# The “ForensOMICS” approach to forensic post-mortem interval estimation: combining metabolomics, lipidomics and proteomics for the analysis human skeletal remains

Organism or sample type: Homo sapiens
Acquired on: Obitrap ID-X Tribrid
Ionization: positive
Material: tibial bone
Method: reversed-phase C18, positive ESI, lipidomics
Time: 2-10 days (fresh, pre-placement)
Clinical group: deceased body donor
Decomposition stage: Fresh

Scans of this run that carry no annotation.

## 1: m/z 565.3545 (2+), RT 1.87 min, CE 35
1008.6107 / 100
227.2009 / 54
133.0860 / 47
173.4571 / 46
225.1278 / 31
147.3584 / 26
1009.6142 / 24
177.1124 / 22
991.5840 / 21
121.0650 / 18
147.3488 / 15
173.4664 / 13
373.2190 / 11
147.0804 / 11

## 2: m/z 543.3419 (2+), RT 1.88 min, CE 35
105.0698 / 100
964.5852 / 36
133.0859 / 14
173.4580 / 14
225.1276 / 10
227.2006 / 9
947.5580 / 7
965.5893 / 6
121.0648 / 6
147.0805 / 6
177.1124 / 6
860.5229 / 5
269.1539 / 5

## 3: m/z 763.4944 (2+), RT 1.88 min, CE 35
227.2010 / 100
228.2044 / 15
133.0860 / 13
173.4638 / 7

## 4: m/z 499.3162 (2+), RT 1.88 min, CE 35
105.0697 / 100
876.5321 / 31
133.0858 / 11
225.1276 / 9
147.0803 / 8
173.4614 / 8
859.5048 / 7
877.5353 / 6
121.0646 / 6
177.1121 / 5

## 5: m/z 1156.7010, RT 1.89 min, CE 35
227.2008 / 100
225.1279 / 76
133.0860 / 75
1156.6882 / 58
779.5847 / 44
419.2283 / 44
655.9552 / 42
606.1845 / 42
551.0413 / 41
198.9749 / 39
203.8741 / 39
241.2269 / 37
164.1973 / 34

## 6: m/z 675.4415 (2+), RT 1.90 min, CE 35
227.2011 / 100
133.0860 / 16
173.4614 / 15
1089.6270 / 6
177.1123 / 5
228.2044 / 5
1106.6538 / 4
331.1761 / 4

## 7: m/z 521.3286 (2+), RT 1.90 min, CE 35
105.0699 / 100
920.5588 / 34
173.4590 / 19
133.0860 / 12
903.5323 / 10
225.1276 / 9
121.0649 / 7
177.1124 / 5
323.1629 / 5
147.0806 / 4

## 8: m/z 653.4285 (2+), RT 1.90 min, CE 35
227.2009 / 100
133.0860 / 15
173.4626 / 14
1045.6025 / 6
228.2045 / 5
177.1122 / 4

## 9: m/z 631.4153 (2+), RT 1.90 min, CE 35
227.2010 / 100
133.0860 / 16
1001.5757 / 9
173.4564 / 6
177.1123 / 6
331.1762 / 6
147.3561 / 5
228.2043 / 4

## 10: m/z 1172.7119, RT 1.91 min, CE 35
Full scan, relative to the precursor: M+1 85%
133.0860 / 100
329.1885 / 83
1172.7073 / 70
617.4092 / 70
304.1555 / 65
444.3251 / 57
596.7126 / 54
882.0573 / 54
290.1165 / 52
177.1126 / 51
504.9264 / 50
375.7428 / 48
115.9147 / 37
122.0507 / 35

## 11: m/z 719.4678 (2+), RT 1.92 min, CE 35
227.2010 / 100
173.4601 / 23
228.2044 / 16
133.0860 / 16
719.4704 / 7
177.1125 / 5
287.1488 / 4

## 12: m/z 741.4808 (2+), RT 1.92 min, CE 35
227.2011 / 100
644.4960 / 77
133.0861 / 21
173.4566 / 14
627.4685 / 9
177.1124 / 9
173.4664 / 7
228.2045 / 6
327.2022 / 5
1221.7042 / 4

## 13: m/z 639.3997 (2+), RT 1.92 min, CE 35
1156.6993 / 100
173.4595 / 70
133.0860 / 32
1052.6356 / 29
251.1433 / 25
225.1273 / 18
177.1121 / 17
329.1904 / 15
1157.7015 / 14
1139.6707 / 11
477.2800 / 9
253.1585 / 8
337.1783 / 7
373.2164 / 7

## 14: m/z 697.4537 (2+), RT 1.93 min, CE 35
227.2010 / 100
600.4705 / 21
173.4641 / 19
133.0861 / 15
1133.6587 / 9
173.4547 / 8
1150.6812 / 5
177.1125 / 4
228.2049 / 4
583.4428 / 4

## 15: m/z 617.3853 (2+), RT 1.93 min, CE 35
1112.6731 / 100
173.4596 / 57
133.0860 / 32
251.1435 / 26
225.1277 / 21
1095.6476 / 21
1008.6102 / 21
329.1905 / 21
1113.6777 / 18
177.1119 / 13
373.2168 / 8
337.1791 / 6
269.1532 / 6
261.0521 / 6

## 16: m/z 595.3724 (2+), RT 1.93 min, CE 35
1068.6473 / 100
133.0860 / 34
173.4575 / 28
225.1278 / 27
329.1906 / 23
251.1436 / 23
1069.6498 / 22
964.5849 / 21
1051.6200 / 17
147.3593 / 17
373.2176 / 15
177.1124 / 14
131.0858 / 10
173.4666 / 9

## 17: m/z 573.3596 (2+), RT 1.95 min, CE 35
1024.6211 / 100
133.0859 / 43
173.4620 / 29
1025.6239 / 26
225.1277 / 24
251.1431 / 22
1007.5958 / 20
920.5605 / 19
329.1904 / 18
147.3584 / 15
373.2179 / 15
177.1123 / 14
253.1589 / 10
573.3607 / 9

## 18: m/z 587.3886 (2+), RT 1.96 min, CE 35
227.2010 / 100
173.4615 / 32
133.0860 / 19
913.5257 / 11
199.1700 / 9
1052.6403 / 8
331.1765 / 6
177.1125 / 6
200.1733 / 6
243.1223 / 6
287.1482 / 6
221.1388 / 5
930.5444 / 4

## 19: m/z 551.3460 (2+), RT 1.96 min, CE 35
105.0699 / 100
980.5952 / 27
133.0860 / 11
251.1433 / 9
963.5688 / 8
173.4565 / 8
329.1909 / 7
225.1278 / 7
981.5985 / 6
177.1122 / 4
173.4660 / 4

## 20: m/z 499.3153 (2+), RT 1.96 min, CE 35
105.0698 / 100
876.5294 / 29
173.4634 / 23
133.0859 / 19
147.3527 / 11
147.3637 / 11
227.2008 / 8
173.4542 / 8
121.0648 / 7
177.1126 / 6
859.5079 / 6
877.5340 / 6
646.5917 / 5
269.1537 / 5

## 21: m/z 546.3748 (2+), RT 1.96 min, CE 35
133.0859 / 100
173.4587 / 89
948.5731 / 67
291.2323 / 63
121.0648 / 52
466.4115 / 51
177.1122 / 45
247.2057 / 40
165.0909 / 23
221.1384 / 18
854.5868 / 17
147.0802 / 13
199.1255 / 13
131.0703 / 13

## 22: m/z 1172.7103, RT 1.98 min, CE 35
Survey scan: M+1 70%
329.1912 / 100
251.1436 / 95
133.0860 / 65
1172.7076 / 62
477.2776 / 45
443.7275 / 32
233.7368 / 29
286.7140 / 28
168.0524 / 28
204.1536 / 28
286.9881 / 28
193.1709 / 24
123.9599 / 24
158.0009 / 21

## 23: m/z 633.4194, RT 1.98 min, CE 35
633.4161 / 100
573.4034 / 36
151.1847 / 33
138.8851 / 31

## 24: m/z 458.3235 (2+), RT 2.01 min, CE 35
121.0648 / 100
133.0860 / 91
772.4694 / 86
378.3593 / 65
165.0910 / 47
173.4563 / 41
177.1124 / 36
147.3592 / 32
173.4659 / 29
755.4451 / 28
291.2323 / 28
773.4722 / 25
247.2059 / 23
333.3000 / 23

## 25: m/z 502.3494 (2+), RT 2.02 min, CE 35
422.3853 / 100
860.5218 / 52
133.0859 / 45
377.3275 / 43
173.4590 / 34
121.0647 / 31
291.2323 / 24
177.1123 / 21
247.2059 / 21
843.4960 / 14
165.0910 / 13
221.1385 / 11
861.5245 / 10
195.1228 / 10

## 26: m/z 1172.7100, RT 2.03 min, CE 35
519.5043 / 100
242.7850 / 98
133.0862 / 94
289.8104 / 91
144.9630 / 87
145.8156 / 77
127.9120 / 58

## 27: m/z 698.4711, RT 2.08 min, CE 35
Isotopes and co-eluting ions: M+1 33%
227.2025 / 100
89.0603 / 5
681.4476 / 5

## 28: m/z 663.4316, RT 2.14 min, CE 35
663.4265 / 100
495.2640 / 8
551.3261 / 6
327.0771 / 4
607.3892 / 4
439.2027 / 4
383.1410 / 3
351.1942 / 3
645.3822 / 2
386.0420 / 2
89.0595 / 2
442.9890 / 1
321.2872 / 1
199.1550 / 1

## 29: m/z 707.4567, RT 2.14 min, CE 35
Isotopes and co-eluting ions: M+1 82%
707.4620 / 100
662.4607 / 5
451.0381 / 4
229.0112 / 4
376.4018 / 4
368.7916 / 4
354.1090 / 4
339.2881 / 4
141.8419 / 3
104.0963 / 3

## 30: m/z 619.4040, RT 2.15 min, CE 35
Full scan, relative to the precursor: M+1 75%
619.4007 / 100
230.1468 / 1
451.3005 / 1
206.9352 / 1
281.7015 / 1
303.1190 / 1
182.9911 / 1

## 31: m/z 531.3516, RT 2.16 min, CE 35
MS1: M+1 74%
531.3505 / 100
441.4680 / 2
256.9325 / 2
210.0809 / 2
86.1057 / 1
249.7447 / 1
134.8701 / 1
120.8935 / 1
411.0201 / 1
422.2716 / 1
425.4716 / 1
89.0450 / 1
418.0014 / 1

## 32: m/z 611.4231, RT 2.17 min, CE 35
442.1412 / 100
317.2092 / 54
424.1304 / 49
227.2010 / 45
228.2042 / 43
247.0758 / 12
89.0599 / 10
531.3887 / 10
255.8928 / 9
265.8335 / 9
161.1211 / 8
359.7782 / 8
111.9613 / 8
123.9234 / 7

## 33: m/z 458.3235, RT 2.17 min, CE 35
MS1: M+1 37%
121.0647 / 100
89.0597 / 86
71.0855 / 75
85.1012 / 64
367.1523 / 51
258.8127 / 47
133.0859 / 46
334.3626 / 44
448.9960 / 42
113.0696 / 42
271.3337 / 41
70.0652 / 40

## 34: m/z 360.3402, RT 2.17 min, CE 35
360.3402 / 100
324.3632 / 66
203.0470 / 16
259.1100 / 9
186.2221 / 9
184.2061 / 6
181.1160 / 6
150.1914 / 6
69.9042 / 5
113.8821 / 5

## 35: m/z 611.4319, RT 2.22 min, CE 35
442.1412 / 100
317.2097 / 100
424.1310 / 72
227.2010 / 24
466.0045 / 18
110.1301 / 18
133.0859 / 17
231.8509 / 17
218.1786 / 16
241.8577 / 16
154.8980 / 16

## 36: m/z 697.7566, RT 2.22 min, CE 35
326.3786 / 100

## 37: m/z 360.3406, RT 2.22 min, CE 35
360.3404 / 100
203.0470 / 28
259.1097 / 24
324.3631 / 15
315.1720 / 8
184.2069 / 7
174.1335 / 7
67.9093 / 6
183.8233 / 5

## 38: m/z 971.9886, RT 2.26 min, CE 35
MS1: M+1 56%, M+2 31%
326.3786 / 100

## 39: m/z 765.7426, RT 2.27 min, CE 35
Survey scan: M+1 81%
326.3788 / 100

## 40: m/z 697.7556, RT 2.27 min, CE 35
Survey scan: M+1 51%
326.3786 / 100

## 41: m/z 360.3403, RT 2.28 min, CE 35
360.3404 / 100
259.1115 / 13
234.2462 / 12
169.9467 / 11
206.7728 / 11
228.1002 / 11
169.1910 / 11
101.8500 / 10
153.1045 / 9
110.8758 / 9
104.1306 / 9
121.9081 / 9

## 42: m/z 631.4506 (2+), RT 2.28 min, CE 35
173.4598 / 100
133.0862 / 23
1010.1295 / 11
525.6529 / 11
373.3035 / 10
321.4661 / 10
648.7252 / 10
183.5287 / 10
199.2049 / 10
197.8986 / 9
167.0294 / 9
157.6273 / 8

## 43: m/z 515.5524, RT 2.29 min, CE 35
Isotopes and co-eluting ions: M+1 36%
258.2796 / 100
259.2829 / 96

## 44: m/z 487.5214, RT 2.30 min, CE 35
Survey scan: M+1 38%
258.2796 / 100
230.2482 / 91
487.5208 / 5

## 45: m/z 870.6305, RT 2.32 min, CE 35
575.5101 / 100
184.0958 / 91
281.8607 / 82
231.2610 / 82
165.9613 / 77
137.1832 / 68
109.9795 / 50

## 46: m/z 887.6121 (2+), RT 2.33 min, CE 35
173.4623 / 100
177.1127 / 51
147.3631 / 49
147.3530 / 33
313.3095 / 25
221.1395 / 21
147.3732 / 20
147.3331 / 19
549.1707 / 19
147.3425 / 18
938.5984 / 18
799.3784 / 17
432.9843 / 17
415.7183 / 17

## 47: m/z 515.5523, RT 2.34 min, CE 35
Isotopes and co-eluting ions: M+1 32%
258.2795 / 100

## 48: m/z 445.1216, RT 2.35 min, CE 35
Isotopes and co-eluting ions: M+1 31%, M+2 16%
361.0273 / 100
91.0573 / 66
167.0557 / 32
73.0468 / 27
89.0598 / 24
344.9954 / 24
225.0432 / 24
359.0306 / 22
227.0412 / 20
326.9869 / 17
262.2655 / 16
371.2395 / 16
233.0751 / 15
119.9177 / 13

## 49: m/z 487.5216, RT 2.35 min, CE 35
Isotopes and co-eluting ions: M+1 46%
258.2794 / 100
230.2480 / 92
133.1012 / 16
134.1046 / 10
301.1740 / 4

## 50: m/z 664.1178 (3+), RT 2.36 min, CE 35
227.2010 / 100
495.2678 / 18
173.4560 / 16
228.2045 / 14
173.4656 / 13
551.3295 / 8
607.3930 / 7
647.4388 / 7
439.2052 / 6
258.2795 / 5
184.0737 / 5
496.2715 / 4

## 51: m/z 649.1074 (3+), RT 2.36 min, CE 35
227.2010 / 100
173.4600 / 24
500.1782 / 7
228.2044 / 5
1837.7976 / 5
957.5544 / 4
1833.3264 / 4
1856.3541 / 4

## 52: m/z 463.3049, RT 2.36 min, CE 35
299.0620 / 100
225.0432 / 72
223.0639 / 60
355.0708 / 27
281.0516 / 18
91.0574 / 17
283.0308 / 17
285.0099 / 17
167.0556 / 16
227.0224 / 13
297.0828 / 11
149.0450 / 10
73.0469 / 9
359.0292 / 8

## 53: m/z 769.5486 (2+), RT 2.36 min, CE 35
133.0859 / 100
173.4555 / 74
173.4653 / 66
177.1125 / 33
221.1388 / 24
1066.1132 / 22
1037.7766 / 21
199.1250 / 20
661.9393 / 17
329.6695 / 17
303.2585 / 17
155.0993 / 16
142.7257 / 15
216.5617 / 15

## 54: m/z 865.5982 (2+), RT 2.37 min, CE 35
173.4573 / 100
518.3228 / 72
173.4668 / 30
459.2495 / 27
177.1123 / 23
221.1388 / 20
1107.3584 / 11
184.0728 / 10
428.5728 / 10
364.9623 / 9
246.3247 / 9
274.1435 / 8
353.2196 / 8
221.9401 / 8

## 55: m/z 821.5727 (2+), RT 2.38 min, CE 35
173.4618 / 100
177.1123 / 100
147.3623 / 42
221.1386 / 41
147.3527 / 29
243.1507 / 28
1450.0073 / 27
309.1906 / 25
147.3730 / 22
175.0967 / 22
695.4310 / 19
147.3820 / 18
283.1756 / 18
1525.0236 / 18

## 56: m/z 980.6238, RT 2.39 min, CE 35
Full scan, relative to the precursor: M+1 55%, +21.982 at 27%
496.3409 / 100
184.0736 / 67
104.1071 / 30
478.3310 / 12
125.0000 / 4

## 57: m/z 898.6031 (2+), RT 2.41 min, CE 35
227.2011 / 100
173.4576 / 7
1552.9836 / 6
228.2043 / 4

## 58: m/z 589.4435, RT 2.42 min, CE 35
471.3362 / 100
279.0563 / 99
262.7924 / 83
76.0123 / 79

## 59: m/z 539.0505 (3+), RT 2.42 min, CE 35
173.4558 / 100
173.4656 / 92
177.1123 / 89
221.1387 / 53
327.2006 / 29
313.3109 / 19
199.1251 / 18
871.4180 / 18
243.1511 / 17
1011.9793 / 17
690.4146 / 16
233.9007 / 16
362.7143 / 16
1602.4697 / 15

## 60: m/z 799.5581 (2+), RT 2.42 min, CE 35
133.0860 / 100
177.1123 / 55
173.4632 / 46
799.5562 / 42
221.1387 / 32
357.3379 / 21
791.5472 / 16
313.3106 / 14
265.1648 / 12
353.2177 / 11
199.1257 / 10
1360.9495 / 8
1268.7939 / 8
1049.6521 / 8

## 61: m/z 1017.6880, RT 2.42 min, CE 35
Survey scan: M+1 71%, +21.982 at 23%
184.0738 / 100
522.3566 / 80
496.3415 / 72
104.1071 / 50
1017.6910 / 33
478.3316 / 14
504.3466 / 8
125.0001 / 6

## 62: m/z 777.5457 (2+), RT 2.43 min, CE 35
133.0860 / 100
173.4607 / 83
177.1125 / 44
221.1387 / 31
199.1255 / 14
629.1362 / 13
313.3098 / 12
357.3372 / 10
769.5352 / 10
283.1758 / 9
353.2193 / 8
161.1170 / 8
229.6521 / 7
177.1050 / 7

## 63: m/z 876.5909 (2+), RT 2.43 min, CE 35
227.2011 / 100
228.2044 / 15
1509.9581 / 4

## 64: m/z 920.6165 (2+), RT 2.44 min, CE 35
227.2011 / 100
173.4595 / 13
1597.0006 / 5
228.2042 / 5
903.6624 / 4

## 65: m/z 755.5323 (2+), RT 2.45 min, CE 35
173.4577 / 100
133.0860 / 20
173.4671 / 18
177.1125 / 15
1204.0426 / 10
1294.7268 / 9
1262.4670 / 8
275.6601 / 8
141.2875 / 8
248.1324 / 7
617.1879 / 7
222.1417 / 7
248.1147 / 7
172.6162 / 6

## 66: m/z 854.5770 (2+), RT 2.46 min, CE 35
227.2011 / 100
173.4627 / 21
1464.9326 / 5

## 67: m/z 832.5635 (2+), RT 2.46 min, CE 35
227.2011 / 100
173.4597 / 23
228.2044 / 7
815.6083 / 6
184.0734 / 5
1420.9094 / 5

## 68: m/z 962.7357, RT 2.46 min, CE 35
173.1537 / 100
274.7551 / 49
860.9145 / 48
605.0657 / 46
636.6144 / 46
104.1071 / 45
550.0640 / 43
962.7372 / 43
323.3232 / 42
922.5986 / 41
161.0810 / 39
180.1897 / 38
247.7981 / 37
208.0691 / 36

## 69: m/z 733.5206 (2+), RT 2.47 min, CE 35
133.0860 / 100
177.1125 / 49
173.4633 / 30
221.1388 / 20
733.5250 / 19
357.3377 / 15
313.3113 / 13
725.5079 / 12
1048.6478 / 12
199.1254 / 11
229.6523 / 9
353.2187 / 9
131.0703 / 8
283.1760 / 8

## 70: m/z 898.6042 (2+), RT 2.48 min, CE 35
227.2010 / 100
228.2044 / 13
173.4640 / 11
1553.9875 / 4
173.4548 / 4

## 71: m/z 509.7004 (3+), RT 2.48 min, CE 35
184.0738 / 100
492.3463 / 12
133.0862 / 11
173.4597 / 7
255.2324 / 6
465.3801 / 6
283.1758 / 6
177.1126 / 6

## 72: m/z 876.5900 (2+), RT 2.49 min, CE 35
227.2010 / 100
173.4594 / 15
228.2046 / 5
1508.9569 / 5
859.6360 / 5

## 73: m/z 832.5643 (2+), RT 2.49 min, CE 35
227.2010 / 100
228.2044 / 25
173.4576 / 6
1421.8995 / 5

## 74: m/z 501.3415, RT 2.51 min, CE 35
501.3412 / 100
429.2206 / 24
73.9762 / 22
226.1757 / 20
252.0189 / 18

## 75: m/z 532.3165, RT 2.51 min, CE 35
89.0597 / 100
515.3592 / 99
473.2650 / 69
133.0859 / 65
277.2164 / 56
104.1069 / 56
403.2328 / 51
233.1905 / 44
103.0753 / 42
327.2911 / 35
121.0648 / 32
297.8743 / 28
470.8769 / 27

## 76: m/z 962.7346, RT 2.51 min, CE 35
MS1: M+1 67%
345.0507 / 100
503.0641 / 84
710.5272 / 82
173.1541 / 82
298.0215 / 76
301.2212 / 69
116.9204 / 53
106.1064 / 46
101.0105 / 44
109.9658 / 42

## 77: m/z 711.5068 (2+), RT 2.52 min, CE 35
133.0860 / 100
173.4600 / 65
177.1123 / 58
221.1387 / 37
199.1254 / 21
313.3106 / 19
703.4972 / 16
702.9921 / 15
357.3374 / 14
960.5943 / 11
828.5200 / 11
1185.8466 / 11
229.6523 / 10
1004.6203 / 9

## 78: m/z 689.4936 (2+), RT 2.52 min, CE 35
133.0860 / 100
177.1123 / 49
173.4578 / 34
221.1385 / 25
147.3538 / 17
147.3645 / 13
265.1647 / 13
313.3098 / 12
357.3373 / 11
199.1256 / 10
341.7794 / 10
353.2177 / 10
1052.7679 / 8
960.6011 / 8

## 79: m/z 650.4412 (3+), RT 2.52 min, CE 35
184.0735 / 100
650.4425 / 76
307.2636 / 24
173.4557 / 22
173.4653 / 22
553.0394 / 4

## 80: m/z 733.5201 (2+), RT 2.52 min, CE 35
133.0859 / 100
173.4573 / 91
177.1121 / 57
173.4669 / 27
221.1383 / 23
313.3101 / 18
725.5056 / 18
1229.8831 / 12
1095.7742 / 10
1248.2361 / 10
243.1506 / 10
367.7069 / 10
131.0703 / 10
212.1443 / 10

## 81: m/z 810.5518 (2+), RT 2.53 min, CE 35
227.2010 / 100
1376.8765 / 6
228.2043 / 5
184.0737 / 4

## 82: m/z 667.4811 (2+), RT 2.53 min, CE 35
133.0860 / 100
177.1125 / 47
221.1389 / 27
173.4594 / 19
199.1254 / 16
313.3108 / 16
357.3376 / 14
1097.7946 / 11
243.1519 / 10
353.2178 / 10
1052.7689 / 9
131.0704 / 9
1053.7690 / 9
916.5688 / 8

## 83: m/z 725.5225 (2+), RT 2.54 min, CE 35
173.4616 / 100
133.0859 / 67
177.1124 / 27
221.1392 / 18
717.5073 / 18
1187.0458 / 11
1168.8453 / 11
1125.8265 / 10
283.1755 / 10
849.0618 / 9
341.3417 / 9
265.1649 / 9
414.5426 / 9
540.6339 / 9

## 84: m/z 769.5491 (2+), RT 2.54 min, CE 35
173.4628 / 100
133.0860 / 86
177.1124 / 39
221.1389 / 18
769.5529 / 14
1004.6224 / 13
761.5362 / 12
341.3438 / 11
311.8564 / 11
786.2145 / 10
323.0155 / 10
397.2430 / 9
293.8644 / 9
385.3673 / 9

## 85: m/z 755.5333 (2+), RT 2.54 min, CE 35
173.4569 / 100
133.0860 / 65
173.4666 / 37
177.1124 / 30
221.1391 / 27
243.1522 / 12
357.3354 / 11
1248.2881 / 10
488.1491 / 10
1247.4032 / 10
131.0703 / 10
194.1418 / 9
648.0280 / 9
335.2548 / 9

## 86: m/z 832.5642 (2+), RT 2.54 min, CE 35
227.2011 / 100
173.4650 / 8
173.4554 / 7
147.3593 / 7
228.2043 / 6
1420.9038 / 5

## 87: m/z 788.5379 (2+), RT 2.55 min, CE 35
227.2011 / 100
173.4643 / 11
133.0861 / 8
1332.8514 / 6
173.4548 / 5

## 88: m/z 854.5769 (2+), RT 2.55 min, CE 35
227.2010 / 100
1464.9299 / 7
173.4651 / 6
228.2046 / 6
173.4554 / 6

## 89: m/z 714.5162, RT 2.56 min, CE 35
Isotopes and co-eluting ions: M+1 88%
89.0604 / 100
227.1292 / 87
318.2242 / 56
104.1078 / 49
249.0851 / 49
352.4126 / 48
125.0974 / 48
107.9627 / 47
304.9485 / 46

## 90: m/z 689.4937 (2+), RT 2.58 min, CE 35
133.0860 / 100
173.4574 / 76
177.1121 / 35
173.4669 / 26
221.1388 / 20
1141.8229 / 15
134.0891 / 12
1049.6591 / 12
131.0703 / 11
1053.7770 / 10
958.0255 / 10
1277.8518 / 10
358.3427 / 9
681.9814 / 9

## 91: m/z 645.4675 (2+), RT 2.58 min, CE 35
133.0860 / 100
177.1124 / 48
221.1389 / 26
173.4619 / 24
313.3110 / 14
117.0910 / 12
357.3373 / 12
147.3616 / 10
872.5444 / 9
828.5162 / 9
134.0894 / 9
199.1259 / 9
131.0704 / 9
265.1648 / 8
